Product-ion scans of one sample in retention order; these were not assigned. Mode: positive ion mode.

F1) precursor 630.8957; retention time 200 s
strong (>30%): 133.084 393.207 619.869 620.375 621.373 622.346 622.857 628.384 628.882
medium (5-30%): 131.065 305.155 481.263 525.286 611.353 611.869 623.345 623.380 629.387

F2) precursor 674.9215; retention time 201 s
strong (>30%): 133.087 549.291 663.899 672.408 672.907
medium (5-30%): 107.049 261.137 293.103 349.182 481.265 507.269 579.422 666.382 666.872 671.334 671.857 672.827 673.409

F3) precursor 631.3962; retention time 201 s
strong (>30%): 133.086 177.110 437.239 611.352 619.872 620.366 622.345 622.849 628.381 628.888 629.383
medium (5-30%): 137.058 221.133 327.200 438.246 525.283 620.862 623.349

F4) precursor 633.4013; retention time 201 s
strong (>30%): 630.857 631.359
medium (5-30%): 133.087 239.148 323.156 365.136 393.216 437.234 589.343 609.278 609.315 622.346 622.851 623.355 623.862 630.335 630.382 631.863

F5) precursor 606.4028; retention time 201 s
strong (>30%): 393.208 589.349 597.847 598.355 598.848 600.333 600.833
medium (5-30%): 111.042 133.087 137.060 155.070 265.111 349.181 437.232 481.268 497.767 599.376 604.013

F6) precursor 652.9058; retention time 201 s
strong (>30%): 133.085 641.882 642.385 644.364 644.861 650.396 650.896 651.402
medium (5-30%): 283.176 331.177 337.105 349.186 393.211 437.242 481.259 634.376 642.880 645.367

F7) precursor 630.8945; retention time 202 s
strong (>30%): 133.088 619.867 620.371 622.348 628.382 628.885
medium (5-30%): 129.057 239.144 287.152 305.154 344.225 463.257 611.357 620.875 622.852 623.346 623.841 629.389

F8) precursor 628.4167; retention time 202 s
strong (>30%): 133.086 393.210 619.869 620.367 620.871 622.347 622.848 623.347
medium (5-30%): 155.069 177.112 217.103 305.155 365.134 437.236 481.262 611.354 611.853 623.856

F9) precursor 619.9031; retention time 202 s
strong (>30%): 133.085 177.110 239.139 305.147 358.196 365.130 393.209 394.214 437.228 536.783 600.329 611.358 611.858 612.357 613.359 614.362 617.357 617.836

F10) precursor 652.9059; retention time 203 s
strong (>30%): 133.087 641.883 642.383 644.362 650.392 650.896
medium (5-30%): 111.045 137.064 177.112 337.102 349.182 350.183 481.267 633.865 644.859 645.364 645.865 651.396

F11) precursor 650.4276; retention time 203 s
strong (>30%): 113.059 133.086 337.105 365.127 393.200 437.236 633.873 636.306 641.880 642.390 642.873 643.397 644.363 644.865 645.363 646.320 648.890
medium (5-30%): 473.239

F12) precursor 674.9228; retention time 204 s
strong (>30%): 133.087 663.896 664.400 666.369 672.410 672.913 673.408
medium (5-30%): 181.050 265.158 287.148 325.092 349.189 375.196 437.236 525.291 569.319 666.875 667.375

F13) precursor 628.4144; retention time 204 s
strong (>30%): 133.084 393.211 437.240 619.874 620.370 620.873 622.348 622.846 626.447
medium (5-30%): 125.169 166.059 289.110 309.187 349.186 481.264 517.263 525.284 611.849

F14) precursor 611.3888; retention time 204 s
strong (>30%): 107.053 110.069 122.068 133.085 171.118 213.124 249.144 310.120 315.171 327.211 385.125 388.139 400.158 471.275 552.783 590.699 606.850 609.851

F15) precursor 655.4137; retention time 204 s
strong (>30%): 652.871 653.375
medium (5-30%): 133.086 177.119 261.127 288.153 305.159 349.178 375.199 393.201 437.232 438.240 481.264 644.363 644.860 645.368 652.339 653.876

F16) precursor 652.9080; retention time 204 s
strong (>30%): 641.880 642.385 644.359 644.863 650.393 650.896 651.400
medium (5-30%): 133.086 305.157 331.182 349.184 393.211 419.220 437.240 481.257 642.881 645.360 645.874

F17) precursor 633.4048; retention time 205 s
strong (>30%): 133.086 151.096 177.111 181.088 272.152 283.175 327.200 337.110 589.348 602.499 622.349 630.313 630.872 631.220 631.360 631.859
medium (5-30%): 366.137 393.201

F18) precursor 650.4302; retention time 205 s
strong (>30%): 133.085 337.101 641.883 642.377 642.892 644.359 644.864
medium (5-30%): 177.115 261.130 305.165 306.162 323.148 349.186 433.215 437.236 481.260 569.316 630.337

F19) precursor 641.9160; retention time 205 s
strong (>30%): 133.088 155.076 177.112 261.128 288.154 338.202 349.187 387.149 433.252 481.267 619.884 633.370 633.880 634.383 638.476 638.965 640.299 640.332

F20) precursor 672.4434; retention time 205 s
strong (>30%): 133.085 151.039 177.111 181.050 313.090 329.137 343.110 345.170 393.208 437.238 481.261 561.238 663.896 664.387 666.379 666.873
medium (5-30%): 89.060 365.139

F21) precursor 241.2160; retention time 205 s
strong (>30%): 96.089 141.021 149.098 151.150 156.096 166.082 181.117 198.150 200.095 202.060 202.112 209.156 217.046 218.094 222.143 223.092 225.149 239.167

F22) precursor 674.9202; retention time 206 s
strong (>30%): 663.896 664.392 672.409 672.912
medium (5-30%): 111.044 133.085 134.087 177.112 181.047 243.117 283.174 393.207 437.235 664.895 666.376 666.872 667.381 673.410

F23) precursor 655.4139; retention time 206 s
strong (>30%): 133.085 177.112 644.366 652.346 652.871 653.221 653.374 653.876
medium (5-30%): 243.121 250.143 305.149 375.200 391.220 415.254 426.254 481.256 567.823 645.360

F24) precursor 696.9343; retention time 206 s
strong (>30%): 133.085 688.385 688.878 694.423 694.924 695.416
medium (5-30%): 113.055 177.109 201.122 331.168 349.182 393.206 437.236 463.262 566.275 685.915 686.411 686.906

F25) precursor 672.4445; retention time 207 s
strong (>30%): 133.085 343.103 393.211 663.900 664.402 664.888 665.393 666.373 666.886
medium (5-30%): 239.149 313.089 349.182 463.263 477.229 521.275 670.388 670.467 670.536

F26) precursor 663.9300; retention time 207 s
strong (>30%): 133.085 177.111 227.125 287.151 305.159 349.183 351.226 365.142 496.198 613.341 655.387 655.883 656.390 660.460 660.941 661.874 662.171 662.372

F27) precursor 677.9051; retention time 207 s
strong (>30%): 133.085 674.885 675.388
medium (5-30%): 89.060 151.040 151.097 243.122 337.105 365.132 393.206 437.240 525.290 666.378 666.877 667.385 667.883 674.361 675.893

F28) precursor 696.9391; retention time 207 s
strong (>30%): 133.086 177.113 688.388 694.420 694.922 695.428
medium (5-30%): 261.132 305.167 371.165 393.207 394.215 481.263 547.267 685.910 686.411 688.879 689.375 693.376

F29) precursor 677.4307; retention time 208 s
strong (>30%): 133.085 151.038 177.112 283.177 337.103 365.134 666.372 674.882 675.389
medium (5-30%): 313.091 366.138 371.234 393.213 481.262 569.303 674.374 674.433 675.890

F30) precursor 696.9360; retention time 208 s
strong (>30%): 133.085 694.422 694.925
medium (5-30%): 113.059 173.077 243.120 305.159 393.208 437.234 481.263 537.291 685.908 686.410 686.910 688.386 688.895 689.389 695.421

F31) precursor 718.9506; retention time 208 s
strong (>30%): 716.436 716.934 717.435
medium (5-30%): 91.055 133.088 287.149 305.155 327.200 343.100 382.729 437.234 481.260 525.290 707.924 708.424 710.408 710.899 711.397

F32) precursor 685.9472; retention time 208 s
strong (>30%): 133.086 177.110 199.098 217.107 243.123 306.159 349.185 359.198 426.759 437.227 459.225 525.293 526.660 569.316 653.329 677.393 683.363 683.860

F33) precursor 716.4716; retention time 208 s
strong (>30%): 133.086 177.113 187.144 437.240 569.324 605.289 699.408 707.914 708.432 710.393
medium (5-30%): 216.142 292.178 375.198 481.261 660.310 665.896 688.393 713.353

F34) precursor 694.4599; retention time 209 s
strong (>30%): 133.086 287.146 305.161 349.186 525.286 685.907 686.406 686.912 688.386
medium (5-30%): 180.114 217.107 261.125 283.171 331.180 419.239 481.259 677.388 688.882

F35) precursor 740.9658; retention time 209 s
strong (>30%): 738.448 738.952 739.456
medium (5-30%): 111.046 131.071 133.085 144.076 305.155 308.180 393.202 425.218 525.293 569.313 570.310 716.516 730.447 732.412 739.224

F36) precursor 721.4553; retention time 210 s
strong (>30%): 718.913 719.416 719.916
medium (5-30%): 133.084 175.110 177.112 199.093 349.187 371.212 481.271 525.286 709.437 710.395 710.904 711.400 711.911 717.939 718.383

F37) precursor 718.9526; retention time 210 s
strong (>30%): 716.437 716.938
medium (5-30%): 131.072 133.087 177.111 181.052 283.182 349.179 437.237 481.265 525.286 707.920 708.420 708.924 710.406 710.907 717.437
weak (<5%): 137.058

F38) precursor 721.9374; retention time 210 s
strong (>30%): 718.912 719.416
medium (5-30%): 133.085 217.096 261.132 349.181 375.202 377.217 397.216 437.238 481.255 525.283 710.411 710.899 711.404 718.392 719.917 720.418

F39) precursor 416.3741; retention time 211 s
strong (>30%): 98.095 109.062 173.085 174.133 189.113 194.077 202.088 208.127 209.115 217.087 247.096 249.175 267.106 275.694 278.132 325.082 328.874 351.213

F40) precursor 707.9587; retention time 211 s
strong (>30%): 131.067 133.087 177.107 365.139 416.216 525.288 557.735 562.393 605.607 678.478 691.247 699.416 705.492
medium (5-30%): 117.058 129.104 478.224 502.226 603.197

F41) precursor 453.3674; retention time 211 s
strong (>30%): 182.154 209.165 210.149 213.171 227.180 265.137 270.166 343.302 450.799 451.233 451.266
medium (5-30%): 132.105 410.134 418.133 436.334 450.035 450.318 451.339

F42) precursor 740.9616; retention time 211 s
strong (>30%): 738.449 738.952 739.449
medium (5-30%): 133.086 177.111 243.128 261.134 283.176 349.182 419.226 437.236 481.260 730.434 730.929 731.444 732.408 732.902 739.229

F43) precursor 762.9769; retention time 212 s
strong (>30%): 133.085 751.950 760.465 760.965 761.466
medium (5-30%): 184.124 240.130 261.129 299.678 349.190 376.254 377.195 393.217 443.082 481.252 523.276 525.286 752.445

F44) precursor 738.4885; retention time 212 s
strong (>30%): 131.072 133.086 481.266 525.282 569.335 729.934 730.444 732.419 732.922
medium (5-30%): 144.082 151.103 166.095 256.106 305.156 463.257 479.251 730.934 735.978

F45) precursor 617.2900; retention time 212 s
strong (>30%): 251.122 263.098 291.159 330.108 331.171 337.099 355.204 376.211 377.238 380.108 420.213 476.200 523.276 568.406 586.397 587.105 609.321 615.328

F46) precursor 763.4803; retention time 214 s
strong (>30%): 133.086 181.050 261.131 343.102 385.160 393.213 401.166 463.249 751.943 760.471 760.890 760.962 761.463 761.974
medium (5-30%): 195.117 319.190 753.439 754.438

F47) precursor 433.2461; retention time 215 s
strong (>30%): 307.169
medium (5-30%): 107.049 115.041 131.049 145.064 147.081 159.081 167.067 187.111 189.132 213.127 308.171 308.215 349.182 361.181 362.181 379.189 403.146

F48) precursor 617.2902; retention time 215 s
strong (>30%): 107.051 108.053 117.075 150.077 179.095 188.102 199.117 327.721 335.101 337.102 373.171 464.279 586.247 607.894 608.325 614.253 614.754 615.683

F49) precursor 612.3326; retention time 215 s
strong (>30%): 107.048 283.170 284.173 307.168
medium (5-30%): 115.040 133.049 150.076 221.136 259.076 295.103 301.179 308.171 325.173 327.128 373.176 379.189 463.239 610.323

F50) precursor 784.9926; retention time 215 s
strong (>30%): 782.481 782.974
medium (5-30%): 133.088 177.112 253.092 349.179 365.141 366.144 367.143 481.266 569.318 755.569 769.977 773.968 774.452 781.538 783.236 783.474

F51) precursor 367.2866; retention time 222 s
strong (>30%): 365.135
medium (5-30%): 92.059 117.092 118.032 126.103 173.082 175.130 181.123 196.115 202.119 231.141 246.025 248.116 272.964 276.129 307.060 357.113 365.188

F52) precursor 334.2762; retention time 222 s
strong (>30%): 143.107 144.080 149.060 150.061 167.071 182.157 241.200 270.208 273.144 282.198 300.715 315.124 326.258 327.275 332.126
medium (5-30%): 192.038 226.190 262.212

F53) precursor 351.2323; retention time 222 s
strong (>30%): 133.108 289.103 331.251 335.141 349.199
medium (5-30%): 95.086 161.058 165.096 183.103 207.144 221.973 227.188 267.164 290.047 304.124 310.029 328.107 349.162

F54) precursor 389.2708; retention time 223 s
strong (>30%): 115.051 145.099 149.024 189.065 193.090 195.112 221.160 227.131 316.252 333.172 337.105 351.209 353.197 354.226 357.136 369.231 375.221 387.190

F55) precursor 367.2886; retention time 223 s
strong (>30%): 365.134
medium (5-30%): 99.042 111.076 133.083 144.057 167.052 189.099 195.112 233.174 234.099 247.134 247.181 249.144 278.065 291.193 328.006 329.217 365.193

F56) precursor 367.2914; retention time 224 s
strong (>30%): 365.138
medium (5-30%): 121.042 123.083 125.035 125.092 131.122 139.110 145.070 147.118 195.102 210.151 227.173 250.112 253.845 265.137 331.743 365.192 365.225

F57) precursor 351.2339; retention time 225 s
strong (>30%): 131.085 190.957 211.131 225.158 228.154 229.134 243.180 244.146 246.047 249.151 250.153 256.099 265.144 287.160 301.184 317.208 349.170 349.197

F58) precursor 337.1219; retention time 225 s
strong (>30%): 93.046 105.073 120.082 123.043 151.040 165.130 166.089 183.135 184.075 193.059 215.079 220.175 290.176 320.698 335.183 335.229
medium (5-30%): 185.053 197.102

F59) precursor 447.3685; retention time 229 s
strong (>30%): 140.074 182.155 186.120 198.147 199.152 209.160 210.149 213.172 226.192 227.178 272.186 296.273 336.923 364.014 391.090 413.223 429.205 445.241

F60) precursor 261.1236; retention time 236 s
strong (>30%): 105.069 121.025 127.054 133.119 135.120 141.075 144.000 189.167 193.156 209.152 216.235 219.213 220.165 240.124

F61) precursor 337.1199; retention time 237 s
strong (>30%): 129.099 131.083 141.089 211.084 317.192 335.120 335.184
medium (5-30%): 119.086 133.087 165.089 174.125 198.128 214.194 251.122 273.167 277.138 277.171 301.152

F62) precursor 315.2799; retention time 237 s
strong (>30%): 212.202
medium (5-30%): 149.060 213.204
weak (<5%): 105.034 131.072 133.105 145.032 149.025 150.062 171.124 201.055 212.023 219.030 223.071 269.111 295.196 301.184 313.187

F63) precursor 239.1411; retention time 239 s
strong (>30%): 105.034 163.075
medium (5-30%): 106.038 164.078
weak (<5%): 95.084 107.036 116.074 123.046 129.058 137.131 139.108 154.963 161.096 183.143 193.159 196.124 201.120 211.022

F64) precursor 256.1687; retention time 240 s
strong (>30%): 105.033 163.075
medium (5-30%): 164.078
weak (<5%): 103.073 106.035 107.088 117.068 117.090 135.115 145.123 189.165 193.160 195.919 213.075 221.148 233.038 236.135 239.126

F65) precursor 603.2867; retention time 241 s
strong (>30%): 365.135
medium (5-30%): 124.075 135.081 144.078 153.065 175.094 205.098 226.110 239.133 261.109 301.084 347.175 366.136 391.291 411.311 468.255 514.679 599.779

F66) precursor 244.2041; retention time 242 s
strong (>30%): 226.180
medium (5-30%): 114.090 163.149 180.174 198.184 208.169 227.184 228.183
weak (<5%): 111.085 113.059 121.100 136.134 164.158 181.159 194.091 209.184 210.093 221.968

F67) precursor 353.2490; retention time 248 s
strong (>30%): 145.102 165.082 171.014 188.162 207.213 214.118 235.122 243.146 271.871 276.731 278.039 301.156 305.102 306.173 333.237 351.127 351.177 351.212

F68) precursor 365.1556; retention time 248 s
strong (>30%): 118.941 121.097 147.125 172.108 207.104 210.064 211.161 235.918 243.114 262.116 280.008 284.072 293.190 295.087 315.191 319.136 323.163 363.211

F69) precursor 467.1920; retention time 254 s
strong (>30%): 245.079
medium (5-30%): 107.088 121.038 163.072 166.095 173.116 174.031 198.111 209.115 246.080 263.098 293.232 349.152 412.283 413.095 419.455 429.247 465.291

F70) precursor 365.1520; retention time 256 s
strong (>30%): 91.054 113.061 121.073 125.100 148.912 153.092 175.081 183.100 197.136 208.081 225.184 233.120 242.121 245.141 251.122 275.208 331.197 363.179

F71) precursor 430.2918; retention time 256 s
strong (>30%): 227.128 245.138 415.233
medium (5-30%): 107.086 127.076 171.100 189.110 246.138 386.281 397.222 416.234
weak (<5%): 100.113 125.095 151.033 199.128 212.202 288.705 335.210

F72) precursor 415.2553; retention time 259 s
strong (>30%): 125.095 227.128 230.116
medium (5-30%): 107.090 113.059 146.102 151.045 161.101 166.133 171.100 189.110 191.071 209.132 228.124 257.139 267.156 379.244 397.221

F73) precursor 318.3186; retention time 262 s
strong (>30%): 80.912 105.038 181.034 198.066 227.071 227.170 242.109 261.106 263.209 265.182 275.195 297.078 316.288

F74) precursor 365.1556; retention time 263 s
strong (>30%): 107.049 107.086 139.113 167.069 184.129 233.151 237.025 264.083 267.159 274.875 288.195 324.057 345.191 349.219 351.973 362.330 363.177 363.206

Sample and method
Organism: Homo sapiens
Mass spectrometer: maXis
Material: skin swab
Study: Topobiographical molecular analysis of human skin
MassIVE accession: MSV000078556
